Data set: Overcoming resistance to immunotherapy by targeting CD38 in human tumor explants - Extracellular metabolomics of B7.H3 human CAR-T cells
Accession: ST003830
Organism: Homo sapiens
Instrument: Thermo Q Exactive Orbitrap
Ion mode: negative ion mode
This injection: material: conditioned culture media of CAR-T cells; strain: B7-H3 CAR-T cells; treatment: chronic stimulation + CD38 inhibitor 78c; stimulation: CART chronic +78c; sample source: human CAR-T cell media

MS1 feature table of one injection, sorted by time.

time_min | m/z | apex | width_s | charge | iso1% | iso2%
1.72 | 451.273 | 6.0e5 | 12 | 1 | 28 | -
1.72 | 222.093 | 4.1e5 | 9 | - | - | -
1.72 | 395.150 | 3.8e5 | 15 | - | - | -
1.72 | 258.103 | 3.8e5 | 17 | - | - | -
1.72 | 351.161 | 3.6e5 | 12 | - | - | -
1.72 | 310.156 | 3.3e5 | 10 | - | - | -
1.72 | 269.121 | 3.1e5 | 8 | - | - | -
1.72 | 337.145 | 3.0e5 | 13 | - | - | -
1.72 | 123.056 | 2.9e5 | 112 | - | - | -
1.72 | 279.163 | 2.8e5 | 9 | - | - | -
1.72 | 381.135 | 2.6e5 | 10 | - | - | -
1.74 | 281.124 | 1.3e6 | 15 | - | - | -
1.74 | 283.110 | 7.9e5 | 9 | - | - | -
1.74 | 311.183 | 5.2e5 | 15 | - | - | -
1.74 | 221.085 | 5.1e5 | 9 | - | - | -
1.74 | 260.108 | 4.6e5 | 8 | - | - | -
1.74 | 241.217 | 3.0e5 | 16 | - | - | -
1.74 | 311.132 | 2.6e5 | 14 | - | - | -
1.76 | 283.137 | 1.4e6 | 12 | - | - | -
1.76 | 295.137 | 1.1e6 | 12 | 1 | 21 | 54
1.76 | 359.222 | 1.0e6 | 13 | 1 | 25 | -
1.76 | 225.133 | 9.2e5 | 13 | - | - | -
1.76 | 343.227 | 8.8e5 | 13 | 1 | 25 | -
1.76 | 345.243 | 4.2e5 | 12 | - | - | -
1.76 | 341.179 | 3.6e5 | 13 | - | - | -
1.76 | 267.232 | 2.9e5 | 16 | - | - | -
1.78 | 413.197 | 2.2e6 | 17 | 1 | 24 | -
1.78 | 337.053 | 2.0e6 | 10 | 1 | 20 | -
1.78 | 407.164 | 1.9e6 | 10 | 1 | 19 | -
1.78 | 309.153 | 1.6e6 | 12 | - | - | -
1.78 | 253.217 | 1.5e6 | 13 | 1 | 16 | -
1.78 | 293.645 | 1.2e6 | 14 | - | - | -
1.78 | 279.123 | 1.1e6 | 17 | - | - | -
1.78 | 279.232 | 8.0e5 | 15 | - | - | -
1.78 | 319.228 | 7.2e5 | 13 | 1 | 24 | -
1.78 | 327.164 | 6.9e5 | 12 | - | - | -
1.78 | 361.238 | 6.1e5 | 12 | 1 | 32 | -
1.78 | 280.952 | 5.4e5 | 7 | - | - | -
1.78 | 221.154 | 4.8e5 | 22 | - | - | -
1.78 | 240.058 | 3.8e5 | 9 | - | - | -
1.78 | 229.082 | 3.2e5 | 10 | - | - | -
1.78 | 321.243 | 3.1e5 | 13 | - | - | -
1.78 | 216.074 | 2.9e5 | 9 | - | - | -
1.78 | 339.163 | 2.8e5 | 12 | - | - | -
1.78 | 230.090 | 2.8e5 | 13 | - | - | -
1.78 | 329.186 | 2.6e5 | 10 | - | - | -
1.80 | 277.144 | 2.0e6 | 10 | 1 | 19 | -
1.80 | 269.212 | 1.5e6 | 13 | 1 | 18 | -
1.80 | 223.028 | 1.4e6 | 13 | - | - | -
1.80 | 297.243 | 1.2e6 | 13 | 1 | 17 | -
1.80 | 379.215 | 9.1e5 | 12 | 1 | 21 | -
1.80 | 132.056 | 8.0e5 | 6 | - | - | -
1.80 | 189.104 | 7.7e5 | 10 | 2 | 19 | -
1.80 | 171.067 | 4.7e5 | 8 | - | - | -
1.80 | 205.159 | 4.4e5 | 22 | - | - | -
1.80 | 251.201 | 4.4e5 | 13 | - | - | -
1.80 | 317.211 | 4.2e5 | 12 | 1 | 28 | -
1.80 | 248.079 | 4.2e5 | 12 | - | - | -
1.80 | 232.924 | 4.2e5 | 6 | - | - | -
1.80 | 377.200 | 3.9e5 | 12 | - | - | -
1.80 | 482.175 | 3.9e5 | 12 | - | - | -
1.80 | 163.062 | 3.9e5 | 7 | - | - | -
1.80 | 295.228 | 3.9e5 | 13 | - | - | -
1.80 | 299.258 | 3.9e5 | 13 | - | - | -
1.80 | 313.148 | 3.3e5 | 13 | - | - | -
1.80 | 399.221 | 3.2e5 | 9 | - | - | -
1.80 | 124.051 | 3.1e5 | 99 | - | - | -
1.80 | 385.179 | 3.0e5 | 13 | - | - | -
1.80 | 207.069 | 2.9e5 | 10 | - | - | -
1.80 | 286.636 | 2.8e5 | 10 | - | - | -
1.80 | 307.137 | 2.7e5 | 8 | - | - | -
1.82 | 227.201 | 1.5e6 | 13 | 1 | 15 | -
1.82 | 225.186 | 9.2e5 | 10 | 1 | 20 | -
1.82 | 257.175 | 7.3e5 | 12 | - | - | -
1.82 | 280.621 | 7.1e5 | 13 | - | - | -
1.82 | 239.129 | 4.4e5 | 10 | - | - | -
1.82 | 249.185 | 2.9e5 | 9 | - | - | -
1.82 | 579.390 | 2.8e5 | 10 | - | - | -
1.83 | 76.970 | 1.5e6 | 20 | - | - | -
1.83 | 271.227 | 1.3e6 | 13 | 1 | 19 | -
1.83 | 216.124 | 1.2e6 | 10 | - | - | -
1.83 | 329.169 | 9.3e5 | 13 | - | - | -
1.83 | 231.069 | 9.1e5 | 8 | - | - | -
1.83 | 351.127 | 7.9e5 | 10 | 1 | 24 | -
1.83 | 335.222 | 6.7e5 | 12 | - | - | -
1.83 | 328.162 | 3.5e5 | 13 | - | - | -
1.83 | 213.186 | 3.5e5 | 10 | - | - | -
1.83 | 337.238 | 3.2e5 | 13 | - | - | -
1.83 | 381.080 | 3.0e5 | 9 | - | - | -
1.85 | 229.053 | 2.7e6 | 8 | 1 | 12 | -
1.85 | 377.233 | 1.0e6 | 12 | 1 | 25 | -
1.85 | 482.294 | 7.9e5 | 21 | - | - | -
1.85 | 285.043 | 6.3e5 | 9 | - | - | -
1.85 | 236.105 | 5.1e5 | 14 | - | - | -
1.85 | 313.238 | 4.5e5 | 9 | - | - | -
1.85 | 283.075 | 4.4e5 | 9 | - | - | -
1.85 | 245.048 | 3.9e5 | 6 | - | - | -
1.85 | 371.015 | 3.7e5 | 8 | - | - | -
1.85 | 188.096 | 3.6e5 | 9 | - | - | -
1.85 | 294.146 | 3.6e5 | 14 | - | - | -
1.85 | 375.218 | 3.5e5 | 12 | - | - | -
1.85 | 223.170 | 2.8e5 | 9 | - | - | -
1.87 | 185.154 | 2.6e6 | 9 | 1 | 10 | -
1.87 | 257.048 | 2.2e6 | 9 | 1 | 10 | -
1.87 | 501.216 | 8.7e5 | 10 | - | - | -
1.87 | 197.154 | 8.1e5 | 9 | - | - | -
1.87 | 353.049 | 5.2e5 | 9 | - | - | -
1.87 | 604.329 | 4.2e5 | 10 | - | - | -
1.87 | 274.047 | 3.9e5 | 9 | 2 | 41 | -
1.87 | 175.088 | 3.9e5 | 6 | - | - | -
1.87 | 401.087 | 3.6e5 | 8 | - | - | -
1.87 | 283.191 | 3.0e5 | 8 | - | - | -
1.87 | 271.028 | 2.7e5 | 6 | - | - | -
1.89 | 353.233 | 9.4e5 | 9 | - | - | -
1.89 | 412.169 | 8.5e5 | 20 | - | - | -
1.89 | 279.629 | 7.1e5 | 12 | - | - | -
1.89 | 243.196 | 4.1e5 | 10 | - | - | -
1.89 | 241.180 | 3.2e5 | 10 | - | - | -
1.89 | 285.206 | 3.1e5 | 10 | - | - | -
1.91 | 231.033 | 2.6e6 | 9 | - | - | -
1.91 | 290.996 | 1.2e6 | 8 | - | - | -
1.91 | 183.139 | 4.5e5 | 6 | - | - | -
1.93 | 213.022 | 2.6e6 | 8 | - | - | -
1.93 | 181.054 | 2.2e6 | 6 | - | - | -
1.93 | 272.124 | 1.4e6 | 13 | 2 | 25 | -
1.93 | 329.233 | 1.3e6 | 11 | - | - | -
1.93 | 351.184 | 1.2e6 | 7 | - | - | -
1.93 | 253.144 | 5.5e5 | 6 | - | - | -
1.95 | 166.040 | 1.8e6 | 7 | - | - | -
1.95 | 149.009 | 1.6e6 | 9 | - | - | -
1.95 | 385.074 | 1.3e6 | 10 | - | - | -
1.95 | 631.252 | 1.1e6 | 9 | - | - | -
1.95 | 185.118 | 7.5e5 | 17 | - | - | -
1.97 | 645.268 | 2.7e6 | 6 | - | - | -
1.97 | 483.169 | 2.6e6 | 10 | - | - | -
1.97 | 191.978 | 1.6e6 | 10 | - | - | -
1.97 | 282.057 | 1.1e6 | 9 | - | - | -
1.97 | 332.929 | 8.7e5 | 9 | - | - | -
1.97 | 151.040 | 6.3e5 | 11 | - | - | -
1.99 | 249.032 | 2.9e6 | 9 | - | - | -
1.99 | 174.038 | 1.5e6 | 8 | - | - | -
1.99 | 227.038 | 9.6e5 | 8 | - | - | -
1.99 | 433.016 | 8.9e5 | 9 | - | - | -
1.99 | 91.739 | 7.6e5 | 9 | - | - | -
1.99 | 167.107 | 5.0e5 | 15 | - | - | -
1.99 | 187.134 | 4.6e5 | 13 | - | - | -
2.01 | 83.274 | 2.2e6 | 9 | - | - | -
2.01 | 228.126 | 1.7e6 | 16 | - | - | -
2.01 | 74.246 | 1.6e6 | 7 | - | - | -
2.01 | 149.043 | 1.6e6 | 8 | - | - | -
2.01 | 74.245 | 1.1e6 | 8 | - | - | -
2.01 | 507.056 | 9.5e5 | 14 | - | - | -
2.01 | 544.178 | 8.4e5 | 9 | - | - | -
2.01 | 99.986 | 8.2e5 | 10 | - | - | -
2.01 | 76.002 | 7.9e5 | 8 | - | - | -
2.01 | 72.999 | 7.6e5 | 9 | - | - | -
2.01 | 74.356 | 6.7e5 | 7 | - | - | -
2.01 | 72.277 | 5.2e5 | 10 | - | - | -
2.03 | 158.028 | 1.0e6 | 13 | - | - | -
2.03 | 705.148 | 9.8e5 | 8 | - | - | -
2.03 | 369.068 | 8.9e5 | 10 | - | - | -
2.03 | 177.092 | 7.4e5 | 8 | - | - | -
2.03 | 369.228 | 5.2e5 | 16 | - | - | -
2.05 | 199.007 | 2.9e6 | 8 | - | - | -
2.05 | 74.005 | 1.6e6 | 7 | - | - | -
2.05 | 155.107 | 9.1e5 | 16 | - | - | -
2.05 | 305.151 | 8.1e5 | 6 | - | - | -
2.06 | 305.096 | 2.8e6 | 9 | 1 | 26 | -
2.06 | 190.033 | 1.4e6 | 7 | - | - | -
2.06 | 141.092 | 1.1e6 | 11 | - | - | -
2.06 | 365.215 | 9.5e5 | 8 | - | - | -
2.08 | 277.017 | 2.4e6 | 7 | - | - | -
2.08 | 171.102 | 1.8e6 | 10 | - | - | -
2.08 | 128.017 | 1.6e6 | 7 | - | - | -
2.08 | 433.047 | 1.0e6 | 14 | - | - | -
2.08 | 287.085 | 9.3e5 | 7 | - | - | -
2.08 | 208.043 | 9.1e5 | 14 | - | - | -
2.08 | 172.007 | 8.3e5 | 6 | - | - | -
2.08 | 782.410 | 7.2e5 | 3 | - | - | -
2.08 | 329.649 | 6.7e5 | 7 | - | - | -
2.08 | 663.194 | 6.4e5 | 5 | - | - | -
2.08 | 396.087 | 5.4e5 | 19 | - | - | -
2.10 | 197.082 | 2.4e6 | 9 | - | - | -
2.10 | 323.107 | 1.2e6 | 10 | - | - | -
2.10 | 233.093 | 1.1e6 | 8 | - | - | -
2.10 | 242.176 | 1.0e6 | 6 | - | - | -
2.10 | 281.560 | 8.4e5 | 23 | - | - | -
2.10 | 143.071 | 8.2e5 | 7 | - | - | -
2.10 | 170.073 | 7.0e5 | 6 | - | - | -
2.10 | 615.233 | 6.2e5 | 7 | - | - | -
2.12 | 185.097 | 2.0e6 | 7 | 1 | 22 | -
2.12 | 347.243 | 1.7e6 | 8 | 1 | 17 | -
2.12 | 521.105 | 1.1e6 | 8 | - | - | -
2.12 | 495.126 | 9.7e5 | 6 | - | - | -
2.12 | 142.100 | 8.3e5 | 5 | - | - | -
2.12 | 329.093 | 7.4e5 | 9 | - | - | -
2.12 | 209.129 | 4.3e5 | 6 | - | - | -
2.12 | 168.103 | 3.7e5 | 9 | - | - | -
2.12 | 159.084 | 3.2e5 | 5 | - | - | -
2.14 | 514.284 | 2.6e6 | 8 | 1 | 41 | -
